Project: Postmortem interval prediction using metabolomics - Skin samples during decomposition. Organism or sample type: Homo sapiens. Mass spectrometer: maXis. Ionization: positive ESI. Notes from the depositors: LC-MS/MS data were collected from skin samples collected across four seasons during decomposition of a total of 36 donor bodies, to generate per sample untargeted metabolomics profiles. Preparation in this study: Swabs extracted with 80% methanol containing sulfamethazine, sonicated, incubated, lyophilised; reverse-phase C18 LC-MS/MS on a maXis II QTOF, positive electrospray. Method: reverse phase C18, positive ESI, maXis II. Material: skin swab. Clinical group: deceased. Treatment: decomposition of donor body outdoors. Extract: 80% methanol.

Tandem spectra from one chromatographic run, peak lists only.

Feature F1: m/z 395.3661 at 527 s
strong (>30%): 95.0870 121.0974 139.1140 157.1226 239.1584 393.3023 393.3308 395.3656
medium (5-30%): 165.1242 177.1644

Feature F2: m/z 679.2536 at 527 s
strong (>30%): 337.1054 365.1352
medium (5-30%): 184.0601 209.1096 365.0711 366.1412 367.1287 605.4145 675.4672 677.4962

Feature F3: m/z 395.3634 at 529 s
strong (>30%): 98.0993 127.0357 141.0591 241.2261 339.3060 393.3192 395.3580
medium (5-30%): 95.0752 159.1191 267.2023

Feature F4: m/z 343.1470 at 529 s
strong (>30%): 163.0778
medium (5-30%): 105.0298 147.1068 164.0840 189.1163
weak (<5%): 165.1861 289.1628 326.1926

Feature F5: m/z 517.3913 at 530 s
strong (>30%): 233.1132 235.1265
medium (5-30%): 234.1240 234.1525 252.1659 307.0826 362.1356 363.3665 479.4080 515.3353

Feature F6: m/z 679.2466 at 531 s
strong (>30%): 337.1110 365.1364 366.1360
medium (5-30%): 162.1419 184.0743 215.1302 369.2313 399.1822 676.5234 677.4840

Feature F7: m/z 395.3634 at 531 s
strong (>30%): 145.1010 255.2000 395.3666
medium (5-30%): 85.1014 95.0818 157.0882 159.1145 163.1446 255.0480 300.2840

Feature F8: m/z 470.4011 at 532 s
strong (>30%): 429.3779
medium (5-30%): 176.1149 177.1279 271.1740 271.2046 393.3240 411.3689 430.3023 430.3764 468.3762

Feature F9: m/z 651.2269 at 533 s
strong (>30%): 337.1036 339.2890 649.5054
medium (5-30%): 338.1092 340.2987 367.2355 503.3997 648.4037 649.3943 649.4297

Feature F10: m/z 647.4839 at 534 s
strong (>30%): 337.1053 647.4852
medium (5-30%): 117.0843 175.1433 187.1479 335.2229 337.0568 391.2192 392.2263 392.2618

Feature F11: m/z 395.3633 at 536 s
strong (>30%): 377.3144 395.3688
medium (5-30%): 112.1068 131.0811 145.1041 200.1577 215.1834 245.2209 275.2803 337.1108

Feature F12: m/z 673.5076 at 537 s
strong (>30%): 184.0809 201.1679 227.2066 269.8115 335.2106 339.2958 407.2543 561.3574 671.4354 671.5005

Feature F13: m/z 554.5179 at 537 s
strong (>30%): 236.2407 252.2600 264.2659 521.4288 536.4904
medium (5-30%): 217.1552 358.3203 369.3693 470.2895 552.3804

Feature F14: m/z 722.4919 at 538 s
strong (>30%): 383.1428 495.2445 551.3228 607.3782 663.4538 664.4580 685.4462
medium (5-30%): 262.2399 608.3825 608.4154

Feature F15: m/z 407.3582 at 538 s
strong (>30%): 203.1817
medium (5-30%): 91.0513 105.0570 124.1156 135.1151 166.0238 173.1324 177.1564 203.1483 250.1797

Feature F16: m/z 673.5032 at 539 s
strong (>30%): 673.4961
medium (5-30%): 184.0481 184.0744 233.1829 377.3374 391.2433 502.4139 617.3598 671.4376 671.4802

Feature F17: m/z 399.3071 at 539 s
strong (>30%): 399.3080
medium (5-30%): 97.1006 163.0859 217.1643 249.9179 379.4050 380.3939 384.3463 397.3073 397.3521

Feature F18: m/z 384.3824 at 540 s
strong (>30%): 113.0593 114.0963 145.1039 190.1670 227.0945 253.1500 300.2815 303.3085 349.3380 366.3623

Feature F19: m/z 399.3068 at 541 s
strong (>30%): 117.0971 145.1071 159.1257 199.0893 311.2383 321.2028 379.2816 381.3980 397.3723
medium (5-30%): 197.0320

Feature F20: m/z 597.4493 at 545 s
strong (>30%): 597.4472
medium (5-30%): 140.1093 167.0984 169.1199 183.0951 294.2456 309.1886 317.1686 317.2006 319.2274

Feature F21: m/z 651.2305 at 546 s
strong (>30%): 337.1041
medium (5-30%): 338.1089 649.4952
weak (<5%): 179.1458 193.1523 197.0871 217.1622 233.2211 337.0077 613.4661

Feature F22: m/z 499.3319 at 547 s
strong (>30%): 158.1001 215.0955 217.0687 229.1327 261.0872 410.3300 441.1352 478.4153 483.3634
medium (5-30%): 296.1703

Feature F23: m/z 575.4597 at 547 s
strong (>30%): 107.0818 119.0877 263.2466 277.2109 295.2353 319.2230 404.3496 573.4072 573.4504
medium (5-30%): 223.1742

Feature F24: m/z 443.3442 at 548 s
strong (>30%): 233.0653 443.3464
medium (5-30%): 179.0755 301.2447 344.8711 360.0312 389.0969 389.1714 438.7029

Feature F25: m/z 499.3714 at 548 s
strong (>30%): 499.3698
medium (5-30%): 153.1218 161.0618 215.1091 217.1191 227.2247 233.0758 463.3659 481.3936 496.4139

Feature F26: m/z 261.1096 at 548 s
strong (>30%): 261.1096
medium (5-30%): 261.0345

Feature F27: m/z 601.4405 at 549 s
strong (>30%): 411.3585
medium (5-30%): 209.1634 217.1591 317.1652 318.1941 319.2080 411.2926 412.3516 413.3770 599.4468

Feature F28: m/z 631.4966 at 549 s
strong (>30%): 631.4871
medium (5-30%): 151.0898 179.1430 183.1998 313.2260 337.2699 351.2573 628.4572 629.3904 629.4750

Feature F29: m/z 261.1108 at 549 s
strong (>30%): 261.1090
medium (5-30%): 243.1422

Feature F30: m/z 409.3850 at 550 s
strong (>30%): 409.3817
medium (5-30%): 95.0835 109.0958 121.1048 159.1130 173.1337 177.1637 254.2010 257.2307 259.2438

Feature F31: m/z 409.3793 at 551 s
strong (>30%): 409.3826
medium (5-30%): 81.0711 135.1206 137.1364 139.1521 172.1490 229.1965 257.2188 271.2443 407.3615

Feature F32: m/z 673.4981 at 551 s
strong (>30%): 139.0373 187.1366 305.2585 410.2167 533.3851 552.3945 585.4149 586.4151 656.4815 671.4885

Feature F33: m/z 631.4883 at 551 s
strong (>30%): 337.2710 631.4807
medium (5-30%): 193.1217 318.1422 337.2219 339.2737 613.4564 615.4617 616.1943 629.4714

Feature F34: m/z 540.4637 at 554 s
strong (>30%): 223.2060 225.2119 238.2696 250.2542 268.2593 281.2598 298.2325 316.2444 522.4855 523.4958

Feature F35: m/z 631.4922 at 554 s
strong (>30%): 345.2091 629.4725
medium (5-30%): 247.2310 261.0967 279.2147 319.2194 353.2612 615.5052 616.4944 628.4843

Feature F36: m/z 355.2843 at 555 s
strong (>30%): 232.1384

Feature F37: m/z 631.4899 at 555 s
strong (>30%): 631.4841
medium (5-30%): 279.2377 291.1957 313.2692 319.2215 335.2501 375.2423 615.5113 628.4787 629.4668

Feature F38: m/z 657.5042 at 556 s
strong (>30%): 308.2612 655.4955 657.5035
medium (5-30%): 251.2332 280.2644 326.2644 330.2625 637.4866 637.5159 655.4386

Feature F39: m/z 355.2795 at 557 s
strong (>30%): 355.2792
medium (5-30%): 353.2007

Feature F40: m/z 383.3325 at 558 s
strong (>30%): 383.3271
medium (5-30%): 161.0733 211.1408 215.1531 217.1997 226.1564 299.1824 381.3451
weak (<5%): 239.0559 271.2037

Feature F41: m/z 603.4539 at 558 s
strong (>30%): 319.1833 319.2243 589.4820 600.4410 601.4321
medium (5-30%): 267.2700 268.0419 276.2745 365.1080 365.1409

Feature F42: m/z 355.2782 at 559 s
strong (>30%): 181.1615 355.2797
medium (5-30%): 177.0874 192.0066 222.0589 311.3422

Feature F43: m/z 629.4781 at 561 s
strong (>30%): 629.4750
medium (5-30%): 83.0497 111.0819 167.1006 241.1920 314.2804 319.1896 351.2368 355.2805 609.5037

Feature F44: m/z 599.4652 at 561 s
strong (>30%): 599.4581
medium (5-30%): 265.2725 293.2135 308.2512 312.2452 317.2112 318.2103 583.4707 597.3967 597.4365

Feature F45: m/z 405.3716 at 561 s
strong (>30%): 251.1966 405.3738
medium (5-30%): 105.0368 163.0729 166.1190 171.1110 181.1250 191.1678 203.1825 238.1473

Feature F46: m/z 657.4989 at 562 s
strong (>30%): 655.4910
medium (5-30%): 202.1575 280.2611 307.2130 307.2633 308.2557 317.2005 339.1902 373.2395 657.5065

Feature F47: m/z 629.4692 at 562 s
strong (>30%): 629.4764
medium (5-30%): 179.1411 250.1826 251.1146 308.2526 313.2499 315.1435 317.1981 615.5085 627.4507

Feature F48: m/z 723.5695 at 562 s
strong (>30%): 723.5639
medium (5-30%): 109.1047 145.0988 307.2594 384.1628 396.2552 413.3667 720.4995 720.5443 721.5571

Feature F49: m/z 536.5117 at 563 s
strong (>30%): 262.2491 280.2616 518.4951 519.4907
medium (5-30%): 95.0906 263.2400 263.2568 280.2353 500.4786 520.5070

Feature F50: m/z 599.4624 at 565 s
strong (>30%): 599.4593
medium (5-30%): 317.2089 318.2122
weak (<5%): 81.0185 174.1164 331.1940 402.3590 439.3374 447.2753 582.4937

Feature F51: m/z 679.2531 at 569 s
strong (>30%): 337.1038 365.1381 677.5245
medium (5-30%): 265.2664 366.1123 367.1459 453.3177 471.3222 676.5175 676.5648

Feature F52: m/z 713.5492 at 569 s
strong (>30%): 713.5517
medium (5-30%): 427.2280
weak (<5%): 119.0818 212.1141 228.1964 245.1449 709.6162 710.5887 711.4940 711.5377

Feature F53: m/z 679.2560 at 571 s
strong (>30%): 337.1004 365.1339
medium (5-30%): 161.1176 338.0937 365.0339 366.1386 677.4722 677.5270
weak (<5%): 397.2738 399.3162

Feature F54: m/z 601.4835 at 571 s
strong (>30%): 601.4806
medium (5-30%): 227.2041 319.2165 320.2270 325.2076 599.4708
weak (<5%): 228.1994 320.1251 447.2921 463.3174

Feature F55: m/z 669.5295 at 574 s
strong (>30%): 669.5295
weak (<5%): 228.1609 228.1993 231.1445 245.1669 331.0987 395.3934 652.5795 666.5882 667.4784

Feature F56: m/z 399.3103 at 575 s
strong (>30%): 192.1690 383.7006 397.3412 399.3100
medium (5-30%): 136.1194 224.1042 341.0659 397.2783 397.3041

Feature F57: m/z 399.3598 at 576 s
strong (>30%): 399.3554
medium (5-30%): 97.1043 109.0656 121.0974 175.1432 234.2344 285.2514 307.3323 381.3529 397.1703

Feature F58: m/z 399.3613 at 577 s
strong (>30%): 105.0728 163.0757 163.1505 173.1238 177.1324 187.9561 199.1474 205.1933 213.1658 381.3431

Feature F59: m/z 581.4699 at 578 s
strong (>30%): 581.4778
medium (5-30%): 189.1077 215.1677 227.1362 297.2419 395.3529 562.4620 562.5384 563.4511 579.4700

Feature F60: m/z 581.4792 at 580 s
strong (>30%): 581.4745
medium (5-30%): 93.0748 262.2531 263.2577 267.2393 279.1932 395.3281 562.4911 562.5389 564.4578

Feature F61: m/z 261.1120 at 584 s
strong (>30%): 119.0764

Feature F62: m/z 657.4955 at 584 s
strong (>30%): 657.5053
medium (5-30%): 169.0598 178.1215 207.1387 243.2062 261.2128 319.2017 375.2510 565.4568 655.5228

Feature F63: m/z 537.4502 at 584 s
strong (>30%): 537.4521
medium (5-30%): 147.1092 227.1395 289.7945 325.2199 326.8113 489.8257 490.8120 534.3792 535.3885

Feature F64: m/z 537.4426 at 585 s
strong (>30%): 537.4498
medium (5-30%): 114.0942 139.0734 255.2414 314.2741 319.8117 489.8165 503.4960 507.8139 535.4285

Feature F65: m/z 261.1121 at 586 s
strong (>30%): 261.1160

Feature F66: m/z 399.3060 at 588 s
strong (>30%): 399.3066
medium (5-30%): 301.2190 339.0711 382.3464
weak (<5%): 393.0176

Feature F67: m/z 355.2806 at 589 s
strong (>30%): 355.2843
medium (5-30%): 296.2806 317.1662 335.1573 353.2679

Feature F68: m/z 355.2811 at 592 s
strong (>30%): 355.2781
medium (5-30%): 190.1453 353.1576 353.1945

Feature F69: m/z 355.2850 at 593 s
strong (>30%): 355.2852
medium (5-30%): 102.0606 353.4273

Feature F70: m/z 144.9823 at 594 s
strong (>30%): 121.9648 131.9680 144.9814
medium (5-30%): 131.9470 134.9636

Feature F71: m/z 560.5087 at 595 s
strong (>30%): 560.5033
medium (5-30%): 166.0552 216.9255 246.0911 252.8808 277.1392 337.1143 346.9344 526.4587 544.3809

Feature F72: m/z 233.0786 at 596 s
strong (>30%): 184.8711 210.8945
medium (5-30%): 124.0423

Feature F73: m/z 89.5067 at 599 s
strong (>30%): 87.0045
weak (<5%): 78.0031

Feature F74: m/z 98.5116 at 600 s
strong (>30%): 87.0031 88.0052 90.9450
